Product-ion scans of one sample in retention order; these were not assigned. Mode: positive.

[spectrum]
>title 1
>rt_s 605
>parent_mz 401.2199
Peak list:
[115.9632, 20]
[248.0758, 11]
[262.0496, 18]
[263.0551, 14]
[269.1082, 9]
[352.6812, 13]
[353.1840, 21]
[353.6903, 10]
[357.9957, 15]
[378.0030, 17]
[392.2311, 11]
[399.2157, 10]
[399.2720, 31]
[399.3105, 100]

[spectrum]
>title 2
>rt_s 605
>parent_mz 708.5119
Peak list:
[174.0727, 34]
[273.0683, 34]
[297.1998, 40]
[337.2208, 34]
[439.2065, 83]
[495.2760, 58]
[551.0379, 40]
[551.3259, 70]
[607.3896, 99]
[663.4461, 60]
[664.4976, 36]
[706.4860, 44]
[706.6781, 48]
[708.5101, 100]

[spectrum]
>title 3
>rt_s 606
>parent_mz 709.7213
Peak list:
[278.9374, 15]
[297.2066, 14]
[370.7822, 15]
[383.1418, 15]
[415.9338, 14]
[495.2654, 55]
[532.0276, 14]
[551.3243, 41]
[555.3325, 15]
[608.4033, 18]
[663.4504, 100]
[691.2950, 15]
[706.1556, 16]
[707.4648, 19]

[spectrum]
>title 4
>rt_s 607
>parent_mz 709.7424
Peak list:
[203.0496, 21]
[370.2386, 15]
[435.2925, 14]
[488.2983, 12]
[495.2625, 24]
[524.3339, 13]
[551.3380, 20]
[607.4052, 13]
[641.4330, 14]
[663.4451, 29]
[663.4809, 30]
[684.8309, 16]
[706.7197, 15]
[709.7356, 100]

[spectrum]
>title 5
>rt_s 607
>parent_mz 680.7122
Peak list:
[193.0813, 10]
[254.2963, 22]
[281.1032, 10]
[423.0253, 13]
[439.2114, 21]
[477.9135, 16]
[495.2739, 32]
[525.8619, 10]
[565.3907, 14]
[602.2718, 19]
[611.0233, 13]
[612.6360, 17]
[664.4400, 13]
[680.7103, 100]

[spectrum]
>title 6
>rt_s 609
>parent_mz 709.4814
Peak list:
[117.0897, 20]
[132.9837, 17]
[145.0052, 17]
[190.8980, 24]
[256.1724, 19]
[307.9546, 19]
[355.2359, 19]
[399.8230, 25]
[422.2887, 17]
[514.3459, 18]
[666.8841, 22]
[670.4283, 20]
[707.5078, 33]
[709.4868, 100]

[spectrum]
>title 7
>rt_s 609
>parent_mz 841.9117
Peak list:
[174.0742, 10]
[247.0039, 9]
[286.0293, 10]
[302.2075, 10]
[343.9822, 10]
[610.3312, 9]
[618.8429, 11]
[669.4399, 12]
[822.5980, 10]
[835.6240, 11]
[835.8818, 9]
[839.6394, 11]
[840.2612, 17]
[841.9150, 100]

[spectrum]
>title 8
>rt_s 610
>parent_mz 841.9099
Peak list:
[115.0716, 12]
[155.0687, 10]
[401.7637, 11]
[411.8949, 13]
[534.3508, 12]
[547.0425, 12]
[749.5006, 12]
[805.1323, 11]
[805.5575, 13]
[839.5881, 18]
[839.9393, 19]
[840.0480, 12]
[840.1310, 12]
[841.9103, 100]

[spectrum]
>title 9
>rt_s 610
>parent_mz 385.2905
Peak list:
[124.0523, 7]
[137.0541, 5]
[172.9957, 10]
[179.0600, 9]
[183.1413, 5]
[190.9743, 6]
[216.9226, 5]
[221.1128, 5]
[303.9173, 7]
[353.2453, 5]
[368.2092, 6]
[383.2416, 8]
[383.3036, 18]
[385.2949, 100]

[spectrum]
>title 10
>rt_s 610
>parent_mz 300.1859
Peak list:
[89.0503, 43]
[90.9766, 100]
[132.9873, 39]
[196.1292, 45]
[231.2501, 61]
[265.1724, 51]
[284.1866, 37]
[300.1860, 71]

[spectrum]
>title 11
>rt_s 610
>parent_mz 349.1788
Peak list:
[123.9390, 63]
[136.9132, 51]
[177.0815, 43]
[213.1078, 41]
[227.0218, 47]
[231.0608, 47]
[240.9867, 51]
[283.1550, 55]
[288.0628, 57]
[306.9109, 49]
[347.1081, 55]
[347.1745, 78]
[347.1896, 100]
[347.2209, 69]

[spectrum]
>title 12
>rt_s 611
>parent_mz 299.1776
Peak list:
[131.0677, 69]
[148.0415, 100]
[187.9793, 66]
[254.1804, 78]
[283.1761, 62]

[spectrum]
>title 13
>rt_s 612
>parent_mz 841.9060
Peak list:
[173.0889, 11]
[228.8158, 8]
[513.0319, 9]
[554.3704, 9]
[642.4328, 8]
[765.0898, 8]
[816.8992, 9]
[826.0729, 14]
[837.5448, 8]
[838.2530, 12]
[839.9415, 12]
[840.2824, 11]
[840.3726, 12]
[841.9178, 100]

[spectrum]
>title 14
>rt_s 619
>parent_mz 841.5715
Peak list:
[208.8894, 10]
[215.0412, 9]
[429.2845, 7]
[466.3065, 8]
[554.3584, 9]
[559.2942, 8]
[720.0008, 9]
[819.0818, 9]
[825.5699, 11]
[837.7264, 7]
[838.2445, 17]
[838.4045, 12]
[838.5828, 14]
[841.5738, 100]

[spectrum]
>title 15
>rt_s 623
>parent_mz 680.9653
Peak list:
[273.0244, 28]
[289.0579, 35]
[364.2464, 27]
[380.2474, 33]
[408.7686, 39]
[465.3340, 29]
[474.3167, 26]
[551.3513, 34]
[627.6997, 38]
[663.4442, 32]
[664.7056, 25]
[671.4517, 25]
[678.4130, 33]
[680.9748, 100]

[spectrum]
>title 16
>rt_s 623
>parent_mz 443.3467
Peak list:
[80.9469, 39]
[139.0367, 35]
[179.1047, 34]
[205.9777, 31]
[233.0748, 32]
[251.1239, 31]
[253.0982, 35]
[277.1359, 53]
[310.8753, 41]
[384.0552, 41]
[389.7155, 38]
[441.1809, 45]
[441.3201, 43]
[441.3590, 100]

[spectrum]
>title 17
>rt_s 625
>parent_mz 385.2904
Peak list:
[132.9899, 5]
[137.0566, 5]
[141.0515, 6]
[215.0349, 6]
[217.0774, 8]
[245.1120, 5]
[266.0622, 6]
[282.1424, 6]
[319.1468, 5]
[323.1421, 7]
[365.8966, 5]
[383.1601, 5]
[383.2413, 12]
[385.2938, 100]

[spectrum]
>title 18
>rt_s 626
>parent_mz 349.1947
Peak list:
[157.0144, 43]
[201.0038, 55]
[235.1225, 52]
[242.8490, 40]
[260.9565, 48]
[263.1713, 60]
[277.1712, 67]
[331.1691, 100]
[345.6847, 43]
[347.1523, 48]
[347.1856, 48]

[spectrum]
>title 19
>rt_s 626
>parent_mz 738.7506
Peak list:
[159.0405, 11]
[226.9510, 14]
[357.2020, 12]
[357.2291, 10]
[423.2386, 11]
[443.9596, 11]
[493.3322, 10]
[583.3867, 14]
[588.6032, 10]
[684.1380, 10]
[695.4674, 11]
[700.0009, 11]
[733.7483, 13]
[738.7577, 100]

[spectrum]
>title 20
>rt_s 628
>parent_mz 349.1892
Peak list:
[124.0839, 3]
[151.0938, 3]
[156.9891, 3]
[177.0859, 2]
[181.0311, 4]
[202.9739, 3]
[271.8782, 2]
[286.1573, 4]
[287.0878, 3]
[292.1597, 3]
[333.2057, 3]
[346.9842, 3]
[347.1846, 8]
[349.1874, 100]

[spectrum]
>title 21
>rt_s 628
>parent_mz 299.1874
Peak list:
[132.9898, 77]
[135.0030, 57]
[137.0527, 95]
[195.1260, 66]
[206.9669, 52]
[221.0619, 57]
[235.8966, 39]
[258.1242, 45]
[273.1581, 70]
[283.1852, 64]
[297.1390, 100]
[297.1681, 61]

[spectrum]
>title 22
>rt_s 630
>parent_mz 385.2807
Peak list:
[123.0460, 22]
[156.9493, 27]
[179.0663, 39]
[179.1037, 19]
[196.0622, 22]
[199.0825, 26]
[211.9619, 25]
[217.0756, 19]
[259.1239, 20]
[291.1207, 19]
[296.1642, 25]
[311.1527, 42]
[383.2791, 100]
[383.3244, 52]

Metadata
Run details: blank or medium control
